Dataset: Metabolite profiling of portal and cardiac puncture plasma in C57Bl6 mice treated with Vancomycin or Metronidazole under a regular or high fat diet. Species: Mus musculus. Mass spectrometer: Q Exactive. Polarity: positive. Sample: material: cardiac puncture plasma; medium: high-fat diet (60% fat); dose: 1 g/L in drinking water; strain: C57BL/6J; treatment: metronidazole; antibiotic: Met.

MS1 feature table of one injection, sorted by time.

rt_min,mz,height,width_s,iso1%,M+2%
0.35,72.080,2.3e5,1,-,-
0.35,160.022,1.7e5,2,-,-
0.35,186.195,6.7e5,2,10,-
0.35,86.096,6.2e5,1,-,-
0.35,212.211,5.1e5,3,12,-
0.35,188.211,4.6e5,2,-,-
0.35,126.021,2.8e5,2,-,-
0.35,187.179,2.7e5,2,-,-
0.35,104.106,2.5e5,1,-,-
0.35,118.085,2.0e5,4,-,-
0.36,103.130,2.7e6,2,-,-
0.36,171.184,2.2e6,2,9,3
0.36,242.257,2.0e6,2,14,-
0.36,199.216,1.9e6,2,12,9
0.36,240.241,1.7e6,2,14,-
0.36,141.138,1.1e6,1,6,-
0.36,117.138,9.1e5,3,8,-
0.36,111.091,6.7e5,2,-,-
0.36,118.122,6.1e5,2,8,-
0.36,216.242,4.6e5,2,13,-
0.36,118.064,4.1e5,4,-,-
0.36,130.158,3.9e5,2,-,-
0.36,88.075,3.6e5,3,-,-
0.36,184.180,3.4e5,2,9,-
0.36,187.216,3.1e5,2,-,-
0.36,157.169,2.9e5,2,-,-
0.36,87.091,2.8e5,2,-,-
0.36,244.273,2.8e5,1,-,-
0.36,141.958,2.7e5,1,-,-
0.36,212.073,2.7e5,3,-,-
0.36,328.230,2.2e5,3,-,-
0.36,156.149,2.2e5,2,-,-
0.36,182.984,2.2e5,3,-,-
0.36,146.153,2.1e5,2,-,-
0.36,161.164,1.8e5,3,-,-
0.36,113.107,1.8e5,2,-,-
0.36,144.137,2.5e6,3,9,-
0.36,284.204,5.7e5,6,16,-
0.36,101.119,4.0e5,2,-,-
0.36,116.106,3.9e5,4,-,-
0.36,102.124,2.0e5,2,-,-
0.36,72.080,1.8e5,1,-,-
0.36,75.093,1.8e5,2,-,-
0.37,240.179,1.1e6,11,-,-
0.37,135.101,4.7e5,62,-,-
0.38,163.132,1.1e6,6,-,-
0.38,79.021,1.0e6,2,3,-
0.38,196.153,6.4e5,22,11,-
0.43,296.043,5.6e5,13,5,-
0.43,75.099,7.7e5,4,-,-
0.46,163.132,9.7e5,11,-,-
0.48,131.533,5.5e5,1,-,-
0.48,111.020,4.0e5,20,-,-
0.48,100.075,2.4e5,61,-,-
0.49,114.091,2.6e5,62,-,-
0.53,118.064,1.6e5,56,-,-
0.64,163.132,9.0e5,3,-,-
0.68,163.132,8.6e5,3,-,-
0.71,131.533,2.3e5,10,-,-
0.72,79.021,1.0e6,60,3,-
0.79,163.132,8.7e5,26,-,-
0.82,85.039,2.2e5,20,2,-
0.82,144.981,7.6e5,1,7,77
0.83,85.039,2.0e5,2,-,-
0.88,85.039,2.3e5,2,-,-
0.88,74.096,9.4e5,9,-,-
0.90,173.077,3.8e5,26,-,-
0.92,85.039,2.4e5,4,-,-
0.92,223.987,4.6e5,57,-,-
0.95,184.984,1.0e6,66,-,-
0.95,130.060,5.2e5,34,-,-
0.95,186.980,4.0e5,66,-,-
0.95,226.011,3.1e5,62,-,-
0.98,177.038,4.4e5,6,7,-
0.98,194.065,3.3e5,6,-,-
0.98,140.995,1.9e5,65,-,-
0.99,86.096,3.2e5,4,-,-
1.00,85.039,2.3e5,10,-,-
1.00,140.106,2.3e5,52,-,-
1.06,211.111,3.0e5,7,-,-
1.07,250.036,8.6e5,7,8,5
1.07,130.060,5.2e5,5,-,-
1.07,111.020,3.5e5,37,-,-
1.07,250.986,1.3e6,16,-,-
1.10,168.122,4.2e5,50,-,-
1.11,369.349,1.0e6,7,29,4
1.11,74.096,7.8e5,7,-,-
1.15,83.060,2.0e5,77,-,-
1.17,256.174,4.0e5,74,12,-
1.19,163.132,8.1e5,18,-,-
1.19,241.002,7.5e5,7,-,-
1.21,201.975,1.9e5,7,-,-
1.22,144.981,3.7e5,6,7,67
1.25,74.096,7.3e5,16,-,-
1.25,195.122,2.7e6,73,-,-
1.26,151.096,1.9e6,51,-,-
1.27,212.148,2.0e5,69,-,-
1.27,300.199,3.9e5,77,-,-
1.28,196.125,2.4e5,72,-,-
1.29,296.043,3.0e5,14,-,-
1.30,173.077,2.9e5,7,7,-
1.31,85.039,2.7e5,17,-,-
1.31,130.060,5.8e5,16,5,-
1.34,217.103,2.9e5,7,9,-
1.34,239.147,9.3e5,75,-,-
1.34,140.106,2.4e5,13,-,-
1.37,344.225,1.7e5,76,-,-
1.38,111.019,5.5e5,2,-,-
1.38,112.017,2.5e5,5,-,-
1.38,283.173,1.8e5,74,-,-
1.40,407.839,1.7e5,7,-,-
1.40,308.889,2.8e5,7,-,-
1.40,314.883,2.6e5,7,-,-
1.41,116.984,8.6e5,7,-,-
1.41,504.792,2.3e5,7,-,-
1.41,510.786,2.2e5,6,-,-
1.41,310.887,8.7e5,7,-,-
1.41,114.986,8.5e5,7,-,-
1.41,312.885,8.4e5,7,-,-
1.41,506.790,4.5e5,7,-,-
1.41,508.788,4.3e5,7,-,-
1.41,409.837,2.6e5,6,-,-
1.41,213.936,1.7e5,7,-,-
1.41,605.740,1.6e5,7,-,-
1.42,111.019,3.7e5,2,-,-
1.44,118.064,1.7e5,1,-,-
1.48,74.096,4.5e5,11,-,-
1.52,367.333,5.2e5,7,30,-
1.52,319.224,3.1e5,6,23,-
1.52,147.116,2.9e5,7,12,-
1.52,243.209,2.5e5,7,21,-
1.52,684.196,2.3e5,4,58,38
1.52,76.732,1.9e5,6,-,-
1.52,293.209,1.8e5,6,21,-
1.52,774.243,1.7e5,4,78,-
1.52,666.613,8.2e5,7,-,-
1.52,295.224,5.1e5,8,17,-
1.52,161.131,3.7e5,7,-,-
1.52,76.733,3.5e5,6,-,-
1.52,135.116,2.8e5,8,-,-
1.52,688.596,2.6e5,6,52,-
1.53,532.436,7.0e5,5,35,-
1.53,776.222,4.0e5,4,-,-
1.53,610.179,3.5e5,4,-,-
1.53,777.224,3.3e5,3,76,40
1.54,702.205,7.0e5,3,63,54
1.54,536.162,6.3e5,3,46,30
1.54,667.617,4.3e5,7,31,-
1.54,682.534,2.9e5,5,47,-
1.54,515.410,2.7e5,5,-,-
1.54,708.505,2.5e5,4,52,-
1.54,700.227,2.3e5,4,64,-
1.54,611.180,1.8e5,4,-,-
1.54,656.520,1.8e5,5,-,-
1.54,680.474,2.1e6,5,47,13
1.54,219.173,7.3e5,5,16,-
1.54,658.535,7.1e5,5,42,-
1.54,636.551,5.8e5,5,38,-
1.54,516.424,3.4e5,5,-,-
1.54,626.210,2.7e5,4,49,-
1.54,638.566,2.4e5,6,40,20
1.54,175.147,2.4e5,7,-,-
1.54,337.271,2.2e5,5,26,-
1.54,544.454,2.1e5,5,33,-
1.54,684.548,1.6e5,5,-,-
1.55,621.305,8.2e5,5,43,8
1.55,634.535,5.3e5,5,40,-
1.55,660.551,4.0e5,4,39,-
1.55,339.287,2.6e5,6,25,-
1.56,628.189,1.0e6,3,53,39
1.56,638.331,1.1e6,5,38,9
1.56,610.535,2.2e5,5,50,-
1.56,552.193,1.8e5,4,50,-
1.57,447.344,6.7e5,5,32,-
1.57,371.098,1.2e6,4,30,18
1.57,554.172,8.8e5,3,47,30
1.57,419.312,6.9e5,4,28,-
1.57,223.062,5.4e5,5,-,-
1.57,682.357,4.2e5,4,37,-
1.57,488.391,2.8e5,6,32,-
1.57,409.181,2.4e5,4,-,-
1.57,423.344,1.6e5,5,-,-
1.59,637.300,2.8e6,5,33,-
1.59,391.281,1.1e6,4,28,-
1.59,393.203,4.5e5,4,-,-
1.59,371.313,2.5e5,6,31,-
1.59,363.250,4.5e5,3,25,-
1.59,576.328,4.2e5,4,44,-
1.59,297.080,3.4e5,4,-,-
1.59,463.127,3.3e5,3,50,32
1.59,445.117,2.7e5,5,37,28
1.59,475.376,2.6e5,4,38,-
1.60,745.510,3.4e5,4,-,-
1.60,72.701,2.6e5,4,-,-
1.60,202.016,2.2e5,3,-,-
1.60,377.226,5.7e5,4,20,9
1.60,353.118,3.3e5,4,-,-
1.60,474.376,2.8e5,5,-,-
1.60,572.411,2.5e5,4,42,-
1.60,480.154,1.9e5,3,-,-
1.60,461.396,1.7e5,4,31,-
1.61,405.370,2.0e5,4,32,-
1.61,448.398,1.9e5,3,-,-
1.61,172.114,1.8e6,5,9,5
1.61,558.396,8.9e5,4,34,8
1.61,420.329,8.1e5,4,25,-
1.61,279.230,5.9e5,7,-,-
1.61,403.230,4.8e5,3,24,-
1.61,460.360,4.6e5,3,-,-
1.61,446.344,4.3e5,3,-,-
1.61,431.349,4.2e5,3,22,-
1.61,732.482,2.6e5,4,44,-
1.61,788.280,1.9e5,4,49,-
1.61,730.467,1.8e5,5,-,-
1.61,277.214,1.8e5,12,-,-
1.61,447.381,1.7e5,5,-,-
1.61,546.398,1.7e5,4,-,-
1.61,544.381,7.6e5,4,28,-
1.61,281.245,3.9e5,6,-,-
1.61,437.284,2.3e5,3,25,-
1.61,746.502,2.2e5,5,58,-
1.61,477.391,1.9e5,6,-,-
1.61,519.369,1.8e5,5,-,-
1.62,397.292,4.6e5,4,22,-
1.62,501.375,1.8e5,3,-,-
1.62,432.329,2.4e6,4,29,6
1.62,415.302,2.1e6,4,21,-
1.62,718.467,2.0e6,4,41,12
1.62,337.141,5.9e5,3,19,15
1.62,204.086,5.8e5,6,-,-
1.62,413.287,4.6e5,4,26,-
1.62,518.402,2.5e5,3,-,-
1.62,395.203,1.7e5,4,-,-
1.63,149.022,1.1e6,4,9,-
1.63,512.282,4.2e5,2,29,-
1.63,251.045,3.2e5,3,-,-
1.63,405.301,2.6e5,3,-,-
1.63,222.096,2.1e5,6,-,-
1.63,279.157,1.3e6,3,19,-
1.63,516.350,1.0e6,4,31,-
1.63,430.313,9.9e5,3,27,-
1.63,556.271,8.1e5,3,25,-
1.63,144.981,5.9e5,1,-,-
1.63,418.313,4.7e5,3,-,-
1.63,401.287,3.8e5,3,-,-
1.63,345.254,3.0e5,3,25,-
1.63,172.169,2.7e5,3,-,-
1.63,535.321,2.4e5,3,-,-
1.63,313.141,2.3e5,3,-,-
1.63,304.246,1.7e5,3,-,-
1.64,502.334,2.3e6,3,30,-
1.64,690.436,1.5e6,3,-,-
1.64,506.235,1.5e6,3,29,-
1.64,343.151,7.5e5,3,22,-
1.64,199.168,7.0e5,4,18,-
1.64,227.199,7.0e5,5,14,-
1.64,299.256,6.6e5,5,20,-
1.64,704.451,5.8e5,4,42,12
1.64,790.523,5.7e5,4,42,14
1.64,518.366,5.0e5,5,-,-
1.64,387.271,4.4e5,3,-,-
1.64,490.371,3.8e5,3,38,-
1.64,205.085,3.8e5,3,-,-
1.64,590.386,3.7e5,4,37,-
1.64,150.054,3.6e5,3,-,-
1.64,716.451,3.5e5,4,50,-
1.64,668.249,3.4e5,4,36,-
1.64,360.178,3.1e5,3,-,-
1.64,604.401,2.9e5,4,42,-
1.64,489.208,2.6e5,3,37,-
1.64,220.135,2.6e5,3,-,-
1.64,353.136,2.4e5,3,-,-
1.64,618.416,2.2e5,5,49,-
1.64,702.436,2.0e5,4,43,-
1.64,156.137,2.0e5,3,-,-
1.64,289.235,1.8e5,2,-,-
1.64,695.391,1.6e5,4,-,-
1.64,163.074,1.7e6,3,11,-
1.64,777.511,1.2e6,4,26,7
1.64,404.298,1.1e6,4,-,-
1.64,182.080,9.2e5,3,10,-
1.64,390.282,5.2e5,3,-,-
1.64,445.364,4.8e5,8,-,-
1.64,781.463,2.1e5,4,-,-
1.64,385.255,1.7e5,3,-,-
1.65,341.350,1.3e6,3,25,-
1.65,321.164,8.9e5,2,16,-
1.65,414.224,6.2e5,3,-,-
1.65,116.052,5.2e5,4,-,-
1.65,164.033,4.7e5,3,-,-
1.65,416.297,4.3e5,2,28,-
1.65,402.281,3.9e5,3,-,-
1.65,504.277,2.5e5,2,-,-
1.65,171.137,2.0e5,5,-,-
1.65,358.292,1.9e5,4,-,-
1.65,446.235,1.8e5,3,-,-
1.65,762.492,6.8e5,3,47,11
1.65,373.255,4.2e5,3,-,-
1.65,269.097,3.1e5,3,-,-
1.65,269.245,2.5e5,3,-,-
1.65,776.508,2.6e6,4,-,-
1.65,531.404,1.7e6,4,33,-
1.65,676.420,9.2e5,3,39,-
1.65,691.439,6.1e5,4,24,-
1.65,442.168,4.3e5,3,24,-
1.65,359.240,4.1e5,3,-,-
1.65,443.309,3.7e5,2,29,-
1.65,330.261,3.1e5,8,-,-
1.65,688.420,3.0e5,3,46,-
1.65,249.110,3.0e5,3,-,-
1.66,748.476,1.2e6,3,37,12
1.66,446.307,1.1e6,5,27,-
1.66,662.405,1.0e6,3,39,-
1.66,264.052,3.0e5,3,-,-
1.66,184.096,3.0e5,3,-,-
1.66,734.270,2.0e5,3,44,-
1.66,312.323,2.0e5,4,-,-
1.66,660.390,1.6e5,4,-,-
1.66,473.308,1.2e6,3,-,-
1.66,303.229,9.7e5,3,23,-
1.66,223.168,7.7e5,5,14,-
1.66,648.390,6.1e5,4,38,-
1.66,221.152,5.7e5,5,-,-
1.66,504.351,5.7e5,4,36,-
1.66,559.379,4.8e5,4,40,-
1.66,491.338,4.8e5,4,-,-
1.66,590.421,4.0e5,4,48,-
1.66,578.255,3.9e5,4,-,-
1.66,376.266,3.6e5,3,-,-
1.66,297.240,3.6e5,6,-,-
1.66,734.462,3.6e5,3,45,-
1.66,263.126,3.5e5,8,-,-
1.66,576.371,3.2e5,4,-,-
1.66,604.437,2.5e5,5,34,-
1.66,487.323,2.4e5,3,-,-
1.66,429.282,2.3e5,5,-,-
1.66,562.355,2.0e5,5,43,-
1.66,502.261,2.0e5,4,-,-
1.66,419.240,2.0e5,3,-,-
1.66,251.199,1.9e5,7,-,-
1.66,250.986,1.7e5,6,-,-
1.66,446.367,1.7e5,6,-,-
1.66,460.323,1.7e5,5,-,-
1.67,476.319,1.7e6,4,-,-
1.67,385.343,3.1e5,3,-,-
1.67,455.297,2.9e5,3,29,-
1.67,165.090,2.7e5,3,-,-
1.67,225.183,2.4e5,5,-,-
1.67,460.295,2.2e5,1,-,-
1.67,541.370,2.1e5,4,-,-
1.67,446.250,2.0e5,5,-,-
1.67,521.417,1.8e5,4,-,-
1.67,581.362,1.8e5,3,-,-
1.67,495.290,1.8e5,2,-,-
1.67,461.361,1.7e5,7,-,-
1.68,634.374,4.6e5,4,-,-
1.68,285.092,2.7e5,4,-,-
1.68,576.406,2.6e6,4,33,8
1.68,490.334,1.7e6,4,-,-
1.68,459.292,1.4e6,3,-,-
1.68,666.613,7.6e5,4,58,-
1.68,223.987,6.9e5,4,-,-
1.68,161.131,4.3e5,3,-,-
1.68,692.618,4.3e5,3,-,-
1.68,121.100,2.6e5,3,-,-
1.68,438.194,1.9e5,4,-,-
1.69,467.258,1.5e6,3,30,-
1.69,477.322,4.4e5,5,24,-
1.69,135.116,3.7e5,3,-,-
1.69,175.147,3.6e5,2,-,-
1.69,383.328,2.9e5,14,-,-
1.69,706.431,2.2e5,2,-,-
1.69,567.346,2.0e5,2,-,-
1.69,383.364,1.8e5,2,-,-
1.69,219.209,1.8e5,3,-,-
1.69,354.260,1.7e5,3,-,-
1.69,553.331,2.8e6,3,35,7
1.69,562.390,1.8e6,4,32,7
1.69,502.240,9.4e5,4,31,-
1.69,545.365,5.7e5,3,-,-
1.69,243.209,3.3e5,3,-,-
1.69,720.445,3.2e5,4,50,-
1.69,441.281,3.0e5,4,-,-
1.69,614.239,2.8e5,3,40,-
1.69,348.235,2.6e5,7,-,-
1.69,606.344,2.6e5,3,-,-
1.69,149.132,2.4e5,3,-,-
1.69,481.274,2.1e5,2,-,-
1.69,147.116,2.1e5,4,-,-
1.69,123.116,2.1e5,4,-,-
1.69,569.305,1.9e5,3,-,-
1.70,391.282,1.8e6,3,30,-
1.70,634.447,1.2e6,4,37,-
1.70,539.316,5.5e5,4,30,-
1.70,355.260,4.0e5,2,-,-
1.70,527.354,3.0e5,4,38,-
1.70,639.402,2.0e5,2,-,-
1.70,299.146,1.9e5,3,-,-
1.70,373.271,1.1e6,3,29,-
1.70,313.319,8.4e5,5,-,-
